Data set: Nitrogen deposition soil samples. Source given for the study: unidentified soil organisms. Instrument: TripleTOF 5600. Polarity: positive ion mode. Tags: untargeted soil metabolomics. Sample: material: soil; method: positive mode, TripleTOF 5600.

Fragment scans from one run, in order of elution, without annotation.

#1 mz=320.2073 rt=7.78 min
big peaks (over 50%)	121.014 203.089 285.169
mid-size peaks (10 to 50%)	118.997
small peaks (up to 10%)	69.070 75.026 104.991

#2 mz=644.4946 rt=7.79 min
big peaks (over 50%)	644.504
mid-size peaks (10 to 50%)	89.061 133.088 346.269 348.288 459.276 531.402 626.501
small peaks (up to 10%)	45.038 177.110 239.149 347.258 393.304 627.462

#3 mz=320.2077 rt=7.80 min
big peaks (over 50%)	121.013 203.093 285.172
mid-size peaks (10 to 50%)	118.999 133.098
small peaks (up to 10%)	75.025

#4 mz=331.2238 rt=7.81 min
big peaks (over 50%)	91.056 98.983 105.070 106.075 107.050 133.066 134.070 145.067 172.082
mid-size peaks (10 to 50%)	95.085 114.090 115.053 121.066 122.069 143.083 159.081 163.075 164.082

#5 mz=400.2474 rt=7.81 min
big peaks (over 50%)	312.235 400.248
mid-size peaks (10 to 50%)	120.049 148.041 208.067 340.226 365.278
small peaks (up to 10%)	67.057 91.052 95.086 105.074 158.058 180.066 202.093 276.136 367.977

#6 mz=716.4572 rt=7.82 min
big peaks (over 50%)	221.118 309.235 330.178 346.283 387.225 391.330
mid-size peaks (10 to 50%)	80.051 135.122 716.463

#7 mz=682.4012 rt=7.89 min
big peaks (over 50%)	414.324 531.398 682.394
mid-size peaks (10 to 50%)	126.054 336.291 348.290 358.367 359.358 396.313 531.378 646.633
small peaks (up to 10%)	96.045 144.066 359.369 381.390 664.634 664.658 665.410

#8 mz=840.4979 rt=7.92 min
big peaks (over 50%)	840.493
mid-size peaks (10 to 50%)	293.129 563.505
small peaks (up to 10%)	103.075 147.102 163.077 193.090 421.324 587.251

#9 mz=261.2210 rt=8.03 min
big peaks (over 50%)	79.054 81.070 91.055 93.070 105.071
mid-size peaks (10 to 50%)	67.056 77.040 95.084 107.087 121.099 131.085 135.119 149.131 161.129 163.149 173.133 187.146 243.209

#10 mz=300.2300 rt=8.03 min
big peaks (over 50%)	300.234
mid-size peaks (10 to 50%)	45.036 57.077 73.048 79.057 83.089 89.060 133.089
small peaks (up to 10%)	55.058 71.087 81.073

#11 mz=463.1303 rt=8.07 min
big peaks (over 50%)	207.031 223.064 281.050
mid-size peaks (10 to 50%)	149.046 265.017 267.002 355.066 371.097
small peaks (up to 10%)	73.049 191.001 225.039 250.963 297.082 299.062 324.987 341.026 355.098

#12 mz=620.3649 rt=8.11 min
big peaks (over 50%)	620.370
mid-size peaks (10 to 50%)	103.077 221.087
small peaks (up to 10%)	59.052 89.058 95.088 115.079 147.049 147.101 159.097 191.071 251.115 263.114 367.136 367.245 367.253 513.274 585.457

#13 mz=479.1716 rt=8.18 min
big peaks (over 50%)	205.067 231.087
mid-size peaks (10 to 50%)	107.050 115.050 123.021 139.057 165.074 233.100 257.069 259.077 285.094 311.107 325.130 461.153 461.335
small peaks (up to 10%)	107.087 153.040 237.156

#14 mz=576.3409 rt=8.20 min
big peaks (over 50%)	576.344
mid-size peaks (10 to 50%)	103.076 221.096 251.113
small peaks (up to 10%)	59.052 71.047 111.083 125.093 147.101 149.132 184.071 191.129 195.119 207.079 207.100 263.114

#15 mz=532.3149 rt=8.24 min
big peaks (over 50%)	147.102 149.025 207.087 279.161
mid-size peaks (10 to 50%)	81.070 93.068 103.077 109.107 122.104 131.087 163.062 205.088 221.084 251.112 255.247 262.230 278.244 351.167

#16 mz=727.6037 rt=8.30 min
big peaks (over 50%)	337.193 448.345
mid-size peaks (10 to 50%)	81.075 279.255 280.263 302.252 303.233 337.277 338.200 339.188 429.328 447.845 448.272 448.848 448.859 587.496 587.974 674.483

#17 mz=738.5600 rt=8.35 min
big peaks (over 50%)	315.228
mid-size peaks (10 to 50%)	333.239 459.305
small peaks (up to 10%)	159.077 191.110 263.238 280.270 423.318 441.332 459.337 679.436 721.493

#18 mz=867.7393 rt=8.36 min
big peaks (over 50%)	337.188 339.189 448.847 588.484 633.512
mid-size peaks (10 to 50%)	336.179 338.189 338.206 447.856 448.342 448.361 449.347 490.454 587.979 588.409
small peaks (up to 10%)	170.159 616.472 617.441

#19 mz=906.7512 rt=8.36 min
big peaks (over 50%)	348.236 627.491
mid-size peaks (10 to 50%)	302.231
small peaks (up to 10%)	581.501 627.412 906.741

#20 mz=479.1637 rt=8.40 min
big peaks (over 50%)	200.170 205.065 231.080
mid-size peaks (10 to 50%)	80.048 139.058 165.065 165.125 203.092 238.152
small peaks (up to 10%)	139.053 147.027 163.054 165.076 285.095

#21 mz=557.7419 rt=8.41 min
big peaks (over 50%)	149.023 263.236 278.247 279.161 280.266
mid-size peaks (10 to 50%)	123.119 170.154 205.089 243.212 261.217 278.268 279.096 279.149
small peaks (up to 10%)	57.071 69.072 149.135 193.160 245.222

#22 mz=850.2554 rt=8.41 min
big peaks (over 50%)	571.003
mid-size peaks (10 to 50%)	291.248 291.751 430.874 431.377 431.876 570.505 571.513 815.531
small peaks (up to 10%)	292.257 300.248 300.755 439.872 440.377 440.395 570.543 571.493 815.489

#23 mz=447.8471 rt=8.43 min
big peaks (over 50%)	337.198
mid-size peaks (10 to 50%)	67.061 161.127 184.031 198.039
small peaks (up to 10%)	43.058 79.053 80.049 83.087 126.100 142.988 171.014 238.075 262.234 337.169 338.188

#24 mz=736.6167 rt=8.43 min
big peaks (over 50%)	280.261 457.296
mid-size peaks (10 to 50%)	123.119 149.130 179.181 191.176 235.169 245.217 263.237 280.289 393.353 411.195 411.372 439.305 439.345 457.332
small peaks (up to 10%)	161.133 205.157

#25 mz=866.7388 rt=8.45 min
big peaks (over 50%)	337.189 587.475
mid-size peaks (10 to 50%)	263.160 280.266 307.237 307.730 336.181 338.198 446.850 447.848 448.354 586.477 587.990 615.432
small peaks (up to 10%)	262.217 263.238 447.869 831.577

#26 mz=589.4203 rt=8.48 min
big peaks (over 50%)	340.199 535.465
mid-size peaks (10 to 50%)	263.234 536.430

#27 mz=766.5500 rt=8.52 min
big peaks (over 50%)	313.275 314.274 315.279 577.533 766.556
mid-size peaks (10 to 50%)	133.098 189.169 313.297 314.287 486.289 487.328 499.392 577.507 695.475 731.423 731.490 748.491 748.555

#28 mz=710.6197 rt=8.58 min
big peaks (over 50%)	413.361
mid-size peaks (10 to 50%)	245.240 395.355 521.466 675.469 693.482
small peaks (up to 10%)	111.080 263.241 303.306 339.330 381.280 443.312 529.385 643.414 675.519 692.524 692.563 710.611

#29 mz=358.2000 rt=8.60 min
big peaks (over 50%)	46.069 80.051 341.087
mid-size peaks (10 to 50%)	69.072 95.092 137.099 149.026 305.279
small peaks (up to 10%)	121.103

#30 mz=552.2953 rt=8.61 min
big peaks (over 50%)	133.063 145.066 163.076 552.288
mid-size peaks (10 to 50%)	105.070 107.048 121.067 147.079 159.080 163.089 177.093 181.088 269.111 295.135 307.135 325.147 343.154 517.250
